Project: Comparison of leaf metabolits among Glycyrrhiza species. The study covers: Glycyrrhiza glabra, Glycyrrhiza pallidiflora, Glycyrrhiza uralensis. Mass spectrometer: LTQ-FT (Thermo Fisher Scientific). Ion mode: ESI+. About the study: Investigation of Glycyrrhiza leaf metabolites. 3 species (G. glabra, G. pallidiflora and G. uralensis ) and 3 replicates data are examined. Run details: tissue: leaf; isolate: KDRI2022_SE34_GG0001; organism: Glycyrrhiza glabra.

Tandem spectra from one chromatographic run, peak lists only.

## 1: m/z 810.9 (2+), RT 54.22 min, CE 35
(666.1,17)
(680.1,77)
(722.7,27)
(727.7,8)
(736.4,100)
(737.0,70)
(788.1,29)
(793.5,12)
(994.4,6)
(1065.5,11)
(1164.5,28)
(1165.5,15)
(1221.6,10)
(1222.6,7)

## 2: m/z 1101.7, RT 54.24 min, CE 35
(339.2,6)
(485.4,21)
(486.4,6)
(598.4,4)
(607.3,10)
(637.4,3)
(647.3,26)
(665.2,100)
(891.4,7)
(892.4,5)
(970.6,3)
(988.7,3)
(1043.4,19)
(1083.6,23)

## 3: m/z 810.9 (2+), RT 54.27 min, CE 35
(666.1,15)
(680.0,50)
(680.9,4)
(722.5,9)
(723.1,5)
(736.6,100)
(788.1,17)
(793.4,9)
(1065.5,8)
(1066.5,4)
(1164.5,15)
(1165.5,10)
(1221.6,8)
(1222.6,4)

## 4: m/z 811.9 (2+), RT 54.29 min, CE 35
(666.2,8)
(667.0,15)
(680.2,37)
(681.0,45)
(722.8,10)
(723.5,13)
(736.8,62)
(737.5,100)
(789.0,24)
(793.8,11)
(1066.6,8)
(1164.7,10)
(1165.6,13)
(1166.5,15)

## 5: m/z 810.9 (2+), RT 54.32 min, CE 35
(666.1,13)
(680.0,52)
(681.0,6)
(722.6,13)
(736.6,100)
(737.4,10)
(787.8,13)
(788.5,12)
(793.4,6)
(1065.5,8)
(1164.5,20)
(1165.6,10)
(1221.5,7)
(1222.6,5)

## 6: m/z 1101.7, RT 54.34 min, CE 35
(339.2,7)
(485.3,14)
(486.4,7)
(504.4,4)
(607.3,9)
(647.4,31)
(665.3,100)
(834.2,3)
(891.6,8)
(892.4,4)
(970.5,5)
(988.6,4)
(1043.5,16)
(1083.6,26)

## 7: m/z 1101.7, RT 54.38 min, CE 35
(339.1,7)
(485.3,19)
(486.3,6)
(504.3,5)
(514.4,5)
(607.3,7)
(632.3,4)
(647.4,21)
(665.4,100)
(891.5,5)
(892.4,6)
(970.5,5)
(1043.4,26)
(1083.6,34)

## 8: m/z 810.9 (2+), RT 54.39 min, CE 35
(666.1,15)
(679.8,35)
(680.5,21)
(722.4,9)
(723.1,8)
(727.7,4)
(736.6,100)
(737.5,8)
(788.1,18)
(793.6,8)
(1065.5,9)
(1164.5,16)
(1165.5,10)
(1221.6,6)

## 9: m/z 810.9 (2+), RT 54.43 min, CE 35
(665.9,13)
(666.5,11)
(679.8,48)
(680.5,43)
(722.7,24)
(727.6,9)
(736.4,100)
(737.0,69)
(788.1,27)
(793.2,15)
(1065.5,13)
(1164.6,31)
(1165.6,16)
(1221.5,11)

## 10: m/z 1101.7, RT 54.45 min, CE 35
(339.3,4)
(485.3,19)
(486.2,7)
(504.1,6)
(536.2,4)
(598.3,5)
(607.3,7)
(647.3,24)
(665.4,100)
(891.5,5)
(892.5,4)
(988.5,4)
(1043.6,21)
(1083.6,30)

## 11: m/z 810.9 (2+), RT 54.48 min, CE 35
(665.8,12)
(666.6,15)
(679.8,52)
(680.5,43)
(722.4,12)
(723.0,12)
(736.4,100)
(737.0,71)
(787.9,17)
(788.5,18)
(793.6,12)
(1065.5,14)
(1164.5,28)
(1165.5,17)

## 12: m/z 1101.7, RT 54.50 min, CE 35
(339.2,4)
(485.3,13)
(486.4,5)
(504.2,5)
(607.3,10)
(637.3,4)
(647.4,31)
(665.3,100)
(745.3,4)
(891.7,9)
(892.6,6)
(1043.4,22)
(1073.6,5)
(1083.6,26)

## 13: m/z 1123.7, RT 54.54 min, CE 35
(863.4,2)
(994.6,8)
(1037.6,4)
(1065.6,100)
(1066.7,3)
(1095.6,3)
(1105.7,25)

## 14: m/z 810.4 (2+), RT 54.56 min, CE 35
(666.1,19)
(679.8,50)
(680.5,43)
(722.6,23)
(727.7,9)
(736.3,100)
(737.0,85)
(788.1,37)
(793.5,12)
(994.4,8)
(1065.4,11)
(1164.5,30)
(1165.6,16)
(1221.5,15)

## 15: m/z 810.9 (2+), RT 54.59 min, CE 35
(666.1,24)
(680.1,84)
(722.4,13)
(723.0,11)
(727.7,8)
(736.4,100)
(737.0,67)
(788.1,28)
(793.6,11)
(1065.5,12)
(1164.5,28)
(1165.6,15)
(1221.6,12)
(1222.5,7)

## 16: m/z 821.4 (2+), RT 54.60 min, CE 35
(668.6,50)
(677.2,24)
(682.6,74)
(733.6,21)
(739.0,34)
(799.2,27)
(804.3,54)
(812.7,100)
(813.6,27)
(1133.5,29)
(1169.5,33)
(1226.5,35)
(1227.5,23)
(1246.6,28)

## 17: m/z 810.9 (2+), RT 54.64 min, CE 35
(665.9,14)
(666.5,12)
(679.8,49)
(680.5,41)
(722.4,12)
(723.0,11)
(736.4,100)
(737.0,74)
(788.1,29)
(793.3,12)
(1065.5,14)
(1164.5,29)
(1165.6,16)
(1221.6,13)

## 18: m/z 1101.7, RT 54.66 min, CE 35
(339.2,5)
(485.3,19)
(486.3,9)
(607.4,9)
(647.3,24)
(665.3,100)
(745.3,4)
(891.4,7)
(892.5,6)
(970.5,6)
(1042.9,3)
(1043.6,19)
(1073.3,4)
(1083.6,27)

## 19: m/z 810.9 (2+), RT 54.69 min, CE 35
(666.0,13)
(679.8,30)
(680.5,27)
(722.6,13)
(727.8,5)
(736.6,100)
(737.5,9)
(788.2,18)
(793.2,7)
(994.4,4)
(1065.5,8)
(1164.5,19)
(1165.5,9)
(1221.6,8)

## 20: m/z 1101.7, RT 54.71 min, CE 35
(339.3,4)
(485.3,14)
(486.3,10)
(504.2,4)
(598.3,3)
(607.3,11)
(647.3,28)
(665.3,100)
(834.4,3)
(891.5,7)
(892.5,4)
(970.4,3)
(1043.4,21)
(1083.7,24)

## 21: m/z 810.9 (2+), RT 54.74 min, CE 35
(666.2,26)
(680.1,86)
(722.6,23)
(727.8,9)
(736.4,100)
(737.0,72)
(788.1,33)
(793.2,12)
(994.5,8)
(1065.5,13)
(1164.5,29)
(1165.6,15)
(1221.5,12)
(1222.5,7)

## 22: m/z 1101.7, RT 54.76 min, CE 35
(339.1,4)
(485.3,15)
(486.2,5)
(504.2,5)
(607.2,6)
(632.5,2)
(647.4,22)
(665.3,100)
(891.4,6)
(892.5,5)
(970.3,5)
(988.5,3)
(1043.5,16)
(1083.6,22)

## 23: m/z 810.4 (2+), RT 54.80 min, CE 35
(666.1,13)
(679.9,35)
(680.5,25)
(722.7,15)
(736.6,100)
(737.4,11)
(788.1,18)
(793.2,9)
(801.7,4)
(1065.5,8)
(1066.6,4)
(1164.5,20)
(1165.6,10)
(1221.6,8)

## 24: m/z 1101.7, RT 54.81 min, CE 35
(339.3,6)
(485.2,18)
(486.2,10)
(504.4,7)
(607.2,11)
(632.3,4)
(647.3,30)
(665.3,100)
(891.4,8)
(892.4,6)
(988.5,3)
(1043.4,15)
(1073.6,3)
(1083.7,25)

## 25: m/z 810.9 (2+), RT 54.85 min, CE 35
(666.1,12)
(680.0,54)
(722.4,10)
(723.1,6)
(736.6,100)
(737.5,9)
(787.9,11)
(788.5,10)
(793.6,9)
(994.4,5)
(1065.5,8)
(1164.5,15)
(1165.6,10)
(1221.6,6)

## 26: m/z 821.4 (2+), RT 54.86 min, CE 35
(478.3,29)
(668.5,69)
(682.3,55)
(682.9,29)
(733.6,38)
(739.1,50)
(799.1,34)
(804.5,58)
(812.7,100)
(813.5,29)
(1133.5,34)
(1169.5,42)
(1226.5,55)
(1246.6,37)

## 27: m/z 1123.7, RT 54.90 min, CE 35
(863.5,2)
(994.6,8)
(1037.6,4)
(1065.6,100)
(1066.7,3)
(1095.6,4)
(1105.6,24)

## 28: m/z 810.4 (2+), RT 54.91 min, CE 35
(666.1,13)
(680.0,44)
(722.4,8)
(723.1,9)
(727.8,6)
(736.6,100)
(737.5,10)
(788.2,18)
(793.2,8)
(1065.5,7)
(1164.6,16)
(1165.6,7)
(1221.5,9)
(1222.5,5)

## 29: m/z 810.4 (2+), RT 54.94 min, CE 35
(666.0,17)
(680.0,49)
(722.4,10)
(723.0,5)
(728.1,3)
(736.5,100)
(788.0,16)
(793.2,7)
(994.5,5)
(1065.5,9)
(1164.5,18)
(1165.6,7)
(1221.5,8)
(1222.7,3)

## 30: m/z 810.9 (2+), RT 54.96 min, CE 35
(666.1,24)
(679.8,52)
(680.5,48)
(722.4,14)
(723.0,11)
(736.4,100)
(737.1,84)
(787.9,17)
(788.5,16)
(793.2,15)
(1065.5,14)
(1164.5,30)
(1165.6,16)
(1221.6,12)

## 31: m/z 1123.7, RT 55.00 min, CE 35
(863.4,3)
(994.6,7)
(1037.6,4)
(1065.6,100)
(1066.6,4)
(1095.7,4)
(1105.7,25)

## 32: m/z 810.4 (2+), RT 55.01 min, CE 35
(665.8,10)
(680.0,50)
(681.0,6)
(722.6,15)
(727.8,6)
(736.5,100)
(737.4,11)
(787.9,10)
(788.6,9)
(793.2,9)
(1065.5,7)
(1164.5,17)
(1165.6,10)
(1221.6,6)

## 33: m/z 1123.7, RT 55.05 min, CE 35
(863.5,2)
(994.6,8)
(1037.6,4)
(1065.6,100)
(1066.6,4)
(1095.7,3)
(1105.7,24)

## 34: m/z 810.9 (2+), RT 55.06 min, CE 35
(666.0,28)
(680.0,84)
(681.0,7)
(722.6,25)
(727.7,8)
(736.4,100)
(737.0,75)
(788.1,32)
(793.2,11)
(1065.5,10)
(1164.5,27)
(1165.6,18)
(1221.6,12)
(1222.6,7)

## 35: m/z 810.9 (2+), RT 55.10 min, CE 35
(665.8,7)
(666.5,6)
(680.1,49)
(680.9,4)
(722.7,15)
(727.8,5)
(736.6,100)
(737.5,8)
(788.1,17)
(793.2,7)
(1065.5,7)
(1164.5,17)
(1165.5,9)
(1221.6,8)

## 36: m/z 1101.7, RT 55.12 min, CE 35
(339.2,5)
(372.1,4)
(485.3,13)
(486.3,9)
(504.2,6)
(536.2,4)
(607.4,7)
(647.3,23)
(665.3,100)
(745.4,4)
(891.3,7)
(892.4,7)
(1043.5,17)
(1083.7,21)

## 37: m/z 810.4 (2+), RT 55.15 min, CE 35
(666.1,15)
(679.9,36)
(680.5,21)
(722.6,13)
(736.6,100)
(737.5,12)
(788.1,24)
(793.2,11)
(801.6,5)
(1065.5,10)
(1164.5,21)
(1165.5,10)
(1221.6,6)
(1222.6,5)

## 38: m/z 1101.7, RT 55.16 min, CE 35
(485.3,18)
(486.3,9)
(504.4,3)
(598.4,4)
(607.4,10)
(647.3,24)
(665.3,100)
(745.4,6)
(891.6,8)
(892.4,5)
(970.6,5)
(988.5,3)
(1043.4,17)
(1083.7,22)

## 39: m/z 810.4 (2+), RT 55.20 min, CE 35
(666.0,15)
(680.0,54)
(722.6,15)
(727.6,5)
(736.5,100)
(788.1,18)
(792.8,4)
(793.5,6)
(994.4,6)
(1065.5,8)
(1164.5,22)
(1165.6,7)
(1221.5,10)
(1222.6,3)

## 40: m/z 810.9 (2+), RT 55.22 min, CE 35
(665.9,10)
(666.5,9)
(679.9,35)
(680.5,24)
(722.7,15)
(736.6,100)
(737.4,11)
(788.1,19)
(793.6,8)
(1065.5,9)
(1164.5,18)
(1165.5,10)
(1221.5,8)
(1222.6,5)

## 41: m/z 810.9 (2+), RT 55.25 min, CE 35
(665.8,8)
(666.5,7)
(680.0,53)
(680.9,5)
(722.7,17)
(736.6,100)
(737.4,11)
(788.1,18)
(793.2,8)
(1065.5,7)
(1164.5,17)
(1165.6,10)
(1221.5,7)
(1222.6,5)

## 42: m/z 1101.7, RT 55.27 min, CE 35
(339.2,4)
(391.4,3)
(485.3,18)
(486.3,12)
(536.3,3)
(598.5,4)
(607.3,10)
(647.4,27)
(665.3,100)
(891.4,9)
(892.4,8)
(970.4,6)
(1043.3,16)
(1083.6,29)

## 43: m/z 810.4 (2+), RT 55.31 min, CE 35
(666.0,14)
(680.0,53)
(722.4,10)
(723.0,6)
(727.7,6)
(736.5,100)
(788.1,17)
(793.2,8)
(994.5,4)
(1065.5,9)
(1164.6,19)
(1165.5,8)
(1221.5,9)
(1222.7,5)

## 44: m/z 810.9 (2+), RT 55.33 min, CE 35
(665.8,10)
(666.5,8)
(679.8,36)
(680.5,29)
(722.6,16)
(736.6,100)
(737.4,12)
(787.9,14)
(788.5,10)
(793.1,9)
(1065.5,9)
(1164.6,19)
(1165.6,12)
(1221.6,9)

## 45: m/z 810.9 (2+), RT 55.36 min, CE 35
(666.0,25)
(680.1,84)
(680.9,8)
(722.6,26)
(727.9,8)
(736.4,100)
(737.1,73)
(788.2,31)
(793.6,13)
(1065.5,11)
(1164.5,31)
(1165.5,17)
(1221.6,12)
(1222.6,8)

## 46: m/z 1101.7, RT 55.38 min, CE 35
(339.2,5)
(485.3,17)
(486.3,8)
(514.3,4)
(536.0,5)
(607.3,12)
(647.3,26)
(665.3,100)
(891.4,4)
(892.3,9)
(970.4,5)
(988.3,4)
(1043.6,14)
(1083.7,22)

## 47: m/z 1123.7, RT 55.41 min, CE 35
(863.4,3)
(994.6,7)
(1037.6,5)
(1065.6,100)
(1066.7,4)
(1095.7,4)
(1105.7,25)

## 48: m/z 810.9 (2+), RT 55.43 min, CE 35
(666.1,12)
(679.9,35)
(680.5,25)
(722.7,12)
(727.7,5)
(736.6,100)
(737.5,6)
(788.1,18)
(793.2,8)
(1065.5,8)
(1164.5,17)
(1165.5,10)
(1221.5,7)
(1222.6,4)

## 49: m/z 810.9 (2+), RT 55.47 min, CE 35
(666.1,12)
(679.8,26)
(680.5,24)
(722.6,13)
(727.7,5)
(736.6,100)
(737.5,7)
(787.9,11)
(788.6,7)
(793.2,7)
(1065.5,7)
(1164.5,15)
(1165.5,9)
(1221.5,8)

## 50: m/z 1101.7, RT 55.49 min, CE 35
(339.2,6)
(485.3,15)
(486.4,9)
(504.3,4)
(607.3,8)
(632.3,6)
(647.3,29)
(665.3,100)
(745.4,5)
(891.4,4)
(892.3,10)
(970.5,7)
(1043.4,16)
(1083.6,29)

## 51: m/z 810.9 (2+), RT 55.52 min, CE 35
(665.9,9)
(666.5,6)
(679.8,29)
(680.5,28)
(722.4,8)
(723.2,6)
(736.6,100)
(737.4,8)
(788.1,18)
(793.2,8)
(1065.5,8)
(1164.5,19)
(1165.6,9)
(1221.6,8)

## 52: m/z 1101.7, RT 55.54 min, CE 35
(339.2,6)
(485.3,15)
(486.2,9)
(504.3,4)
(607.2,9)
(647.3,29)
(665.3,100)
(834.4,3)
(891.5,5)
(892.5,4)
(970.5,7)
(988.7,4)
(1043.4,22)
(1083.6,32)

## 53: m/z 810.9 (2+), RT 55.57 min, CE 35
(666.1,16)
(679.8,37)
(680.5,22)
(722.4,10)
(723.1,8)
(736.6,100)
(737.4,7)
(788.1,20)
(793.2,9)
(994.4,4)
(1065.5,8)
(1164.5,17)
(1165.6,10)
(1221.5,7)

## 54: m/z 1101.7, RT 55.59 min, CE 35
(339.2,6)
(372.3,4)
(485.3,18)
(486.2,11)
(504.4,5)
(607.3,12)
(632.4,3)
(647.3,28)
(665.3,100)
(891.3,6)
(892.3,5)
(970.6,5)
(1043.4,22)
(1083.7,26)

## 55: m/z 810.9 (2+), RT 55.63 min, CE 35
(666.1,14)
(679.9,32)
(680.5,23)
(722.4,9)
(723.0,7)
(736.6,100)
(737.5,7)
(787.9,11)
(788.5,10)
(793.2,8)
(1065.5,7)
(1164.5,19)
(1165.6,10)
(1221.5,8)

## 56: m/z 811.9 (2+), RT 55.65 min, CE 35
(666.2,8)
(666.9,8)
(680.0,11)
(680.8,56)
(723.1,14)
(736.7,39)
(737.5,100)
(788.5,10)
(789.1,19)
(802.5,7)
(1164.6,9)
(1165.6,10)
(1166.5,16)
(1223.6,7)

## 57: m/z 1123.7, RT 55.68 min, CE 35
(863.5,3)
(994.6,8)
(1037.6,4)
(1065.6,100)
(1066.8,3)
(1095.6,4)
(1105.7,24)

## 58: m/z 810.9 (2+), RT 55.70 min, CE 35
(666.1,14)
(679.9,32)
(680.5,24)
(722.7,14)
(736.6,100)
(737.4,10)
(788.1,19)
(793.2,8)
(1065.4,8)
(1066.5,4)
(1164.5,19)
(1165.6,9)
(1221.6,8)
(1222.6,5)

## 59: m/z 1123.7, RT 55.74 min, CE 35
(863.4,3)
(994.6,7)
(1037.6,3)
(1065.6,100)
(1066.7,3)
(1095.6,3)
(1105.7,24)

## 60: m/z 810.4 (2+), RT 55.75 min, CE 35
(666.1,15)
(680.1,51)
(722.4,8)
(723.1,6)
(727.6,5)
(736.6,100)
(737.5,7)
(788.2,19)
(793.2,8)
(1065.5,9)
(1164.5,16)
(1165.6,9)
(1221.6,8)
(1222.5,4)

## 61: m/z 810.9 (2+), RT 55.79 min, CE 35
(666.1,15)
(680.1,51)
(680.9,4)
(722.3,7)
(723.1,10)
(736.6,100)
(737.4,12)
(788.2,18)
(793.2,7)
(1065.5,8)
(1164.5,19)
(1165.6,10)
(1221.5,7)
(1222.6,5)

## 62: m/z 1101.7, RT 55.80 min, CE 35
(339.1,6)
(391.3,4)
(485.3,16)
(486.4,5)
(504.2,6)
(607.3,7)
(647.3,26)
(665.3,100)
(891.4,4)
(892.3,7)
(970.4,5)
(988.4,5)
(1043.4,19)
(1083.6,29)

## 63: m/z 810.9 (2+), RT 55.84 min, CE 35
(666.1,14)
(680.0,50)
(681.0,5)
(722.6,12)
(727.9,6)
(736.6,100)
(737.4,10)
(788.1,17)
(793.6,7)
(1065.5,8)
(1066.5,5)
(1164.5,18)
(1165.5,8)
(1221.6,8)

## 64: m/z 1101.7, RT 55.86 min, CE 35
(339.3,8)
(485.4,15)
(486.3,6)
(504.3,5)
(514.2,5)
(607.4,7)
(632.4,5)
(647.4,33)
(665.3,100)
(891.3,12)
(970.6,5)
(1043.5,19)
(1073.6,4)
(1083.6,25)

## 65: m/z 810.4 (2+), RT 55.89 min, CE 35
(665.9,10)
(679.8,32)
(680.5,28)
(722.4,6)
(723.0,10)
(736.6,100)
(737.5,9)
(787.8,11)
(788.5,11)
(793.1,7)
(1065.4,9)
(1164.5,18)
(1165.6,10)
(1221.6,8)

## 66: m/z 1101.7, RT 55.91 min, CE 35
(485.3,15)
(486.3,4)
(514.3,4)
(607.4,7)
(632.2,5)
(647.4,27)
(665.3,100)
(834.4,3)
(891.5,8)
(892.3,9)
(970.4,4)
(988.5,4)
(1043.4,17)
(1083.6,27)

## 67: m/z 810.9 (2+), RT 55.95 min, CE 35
(666.1,14)
(679.9,31)
(680.5,21)
(722.4,8)
(723.1,6)
(736.6,100)
(737.5,8)
(788.1,16)
(793.1,7)
(1065.5,8)
(1164.5,18)
(1165.6,9)
(1221.5,7)
(1222.5,5)

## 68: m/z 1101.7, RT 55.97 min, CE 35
(339.3,5)
(391.3,4)
(485.3,14)
(504.2,6)
(607.3,14)
(647.4,27)
(665.3,100)
(834.4,4)
(859.6,4)
(891.4,6)
(892.5,8)
(970.5,7)
(1043.3,13)
(1083.7,27)

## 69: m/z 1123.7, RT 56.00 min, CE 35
(863.5,3)
(994.5,8)
(1037.6,4)
(1065.6,100)
(1066.7,3)
(1095.7,3)
(1105.6,24)

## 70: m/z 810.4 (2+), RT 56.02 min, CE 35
(665.9,14)
(666.5,10)
(680.1,86)
(722.6,23)
(727.8,8)
(736.4,100)
(737.0,75)
(788.1,27)
(793.7,13)
(1065.5,14)
(1066.5,7)
(1164.5,28)
(1165.6,16)
(1221.6,12)

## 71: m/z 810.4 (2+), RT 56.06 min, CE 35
(666.1,27)
(680.1,100)
(681.0,8)
(722.6,30)
(736.3,98)
(737.0,100)
(787.9,22)
(788.5,20)
(793.5,14)
(1065.5,17)
(1164.5,31)
(1165.5,18)
(1221.6,15)
(1222.6,9)

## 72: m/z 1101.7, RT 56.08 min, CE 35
(339.3,7)
(485.3,16)
(486.3,12)
(504.4,5)
(514.3,4)
(607.3,11)
(647.3,28)
(664.7,4)
(665.3,100)
(891.3,6)
(892.4,8)
(988.4,5)
(1043.4,19)
(1083.5,44)

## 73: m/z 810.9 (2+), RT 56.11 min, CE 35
(666.1,12)
(679.9,34)
(680.5,24)
(722.4,7)
(723.1,7)
(736.6,100)
(737.5,8)
(787.9,9)
(788.6,10)
(793.3,6)
(1065.5,7)
(1164.5,16)
(1165.6,10)
(1221.6,7)

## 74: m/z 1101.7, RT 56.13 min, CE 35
(485.3,19)
(486.4,9)
(504.4,4)
(607.3,11)
(632.3,7)
(647.3,34)
(665.3,100)
(834.1,4)
(859.5,4)
(891.5,5)
(892.4,5)
(988.5,6)
(1043.4,21)
(1083.6,34)

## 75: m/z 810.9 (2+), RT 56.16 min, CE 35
(665.9,16)
(679.8,53)
(680.5,38)
(722.4,13)
(723.1,13)
(736.4,100)
(737.0,73)
(787.9,18)
(788.6,15)
(793.6,12)
(1065.5,13)
(1164.5,29)
(1165.6,15)
(1221.6,13)

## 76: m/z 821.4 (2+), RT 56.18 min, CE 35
(668.5,51)
(682.5,74)
(725.2,23)
(733.7,26)
(739.1,43)
(804.2,50)
(805.1,31)
(812.7,100)
(813.6,29)
(1133.5,28)
(1169.4,35)
(1226.6,38)
(1227.6,25)
(1246.6,36)

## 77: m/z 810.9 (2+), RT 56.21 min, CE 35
(666.1,25)
(680.1,93)
(722.7,21)
(727.7,7)
(736.4,100)
(737.0,69)
(788.1,32)
(793.6,11)
(994.4,7)
(1065.5,12)
(1164.5,26)
(1165.6,16)
(1221.6,12)
(1222.6,7)

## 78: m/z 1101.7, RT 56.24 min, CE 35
(339.3,5)
(372.3,5)
(485.3,13)
(486.3,5)
(504.3,5)
(607.4,8)
(647.3,32)
(665.3,100)
(891.4,7)
(892.3,6)
(970.4,5)
(988.6,4)
(1043.5,18)
(1083.6,30)

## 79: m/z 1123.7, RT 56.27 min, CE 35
(863.5,3)
(898.6,2)
(994.6,7)
(1037.6,4)
(1065.6,100)
(1066.6,3)
(1095.7,4)
(1105.6,25)

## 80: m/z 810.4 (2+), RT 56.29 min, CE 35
(666.1,15)
(680.0,54)
(681.0,5)
(722.6,14)
(727.9,6)
(736.6,100)
(737.4,9)
(788.1,18)
(793.3,8)
(1065.5,8)
(1164.5,18)
(1165.6,10)
(1221.5,8)
(1222.6,6)

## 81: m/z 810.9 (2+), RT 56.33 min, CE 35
(666.1,15)
(680.0,52)
(681.0,6)
(722.6,14)
(736.6,100)
(737.5,9)
(787.9,12)
(788.5,11)
(793.2,9)
(1065.5,9)
(1164.5,20)
(1165.5,10)
(1221.6,7)
(1222.6,5)

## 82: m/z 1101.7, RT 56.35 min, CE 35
(339.1,5)
(391.3,5)
(485.4,15)
(486.4,9)
(504.3,5)
(607.3,10)
(632.4,5)
(647.3,31)
(665.4,100)
(834.4,4)
(891.4,5)
(892.4,8)
(1043.4,16)
(1083.6,30)

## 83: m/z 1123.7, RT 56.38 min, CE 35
(863.4,2)
(994.6,8)
(1037.7,3)
(1065.6,100)
(1066.7,3)
(1095.6,4)
(1105.6,23)

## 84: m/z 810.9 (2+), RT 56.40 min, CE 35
(666.1,14)
(680.1,47)
(680.9,6)
(722.6,12)
(736.6,100)
(737.5,7)
(787.9,13)
(788.6,8)
(793.3,8)
(1065.5,8)
(1164.5,20)
(1165.6,9)
(1221.5,7)
(1222.6,4)

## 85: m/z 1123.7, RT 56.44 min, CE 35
(863.5,3)
(994.6,8)
(1037.6,4)
(1065.6,100)
(1066.7,3)
(1095.7,4)
(1105.7,23)

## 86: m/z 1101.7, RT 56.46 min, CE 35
(339.2,5)
(485.3,16)
(486.3,9)
(504.3,5)
(598.3,3)
(607.3,9)
(647.3,36)
(665.3,100)
(745.5,4)
(891.4,8)
(892.4,9)
(970.5,5)
(1043.4,17)
(1083.6,28)

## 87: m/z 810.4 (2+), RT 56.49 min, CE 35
(666.1,15)
(680.0,53)
(680.9,6)
(722.6,14)
(727.7,5)
(736.6,100)
(737.5,8)
(787.9,12)
(788.5,11)
(793.2,9)
(1065.4,9)
(1164.5,17)
(1165.5,11)
(1221.6,6)

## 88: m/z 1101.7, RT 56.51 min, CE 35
(339.3,6)
(485.3,15)
(486.3,8)
(504.3,3)
(598.4,3)
(607.3,13)
(647.4,23)
(665.3,100)
(891.4,5)
(892.4,6)
(970.6,5)
(988.7,4)
(1043.4,22)
(1083.6,30)

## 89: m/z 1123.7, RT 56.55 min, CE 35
(863.4,2)
(898.5,2)
(994.6,8)
(1037.6,4)
(1065.6,100)
(1066.7,5)
(1095.7,4)
(1105.7,24)

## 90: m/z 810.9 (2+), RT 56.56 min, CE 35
(666.1,16)
(680.1,55)
(681.0,4)
(722.6,12)
(727.7,6)
(736.6,100)
(737.5,10)
(788.1,22)
(793.1,9)
(1065.5,7)
(1164.5,19)
(1165.6,10)
(1221.6,7)
(1222.6,5)

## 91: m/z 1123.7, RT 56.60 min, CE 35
(863.4,2)
(994.6,7)
(1037.6,4)
(1065.6,100)
(1066.6,4)
(1095.6,3)
(1105.6,25)
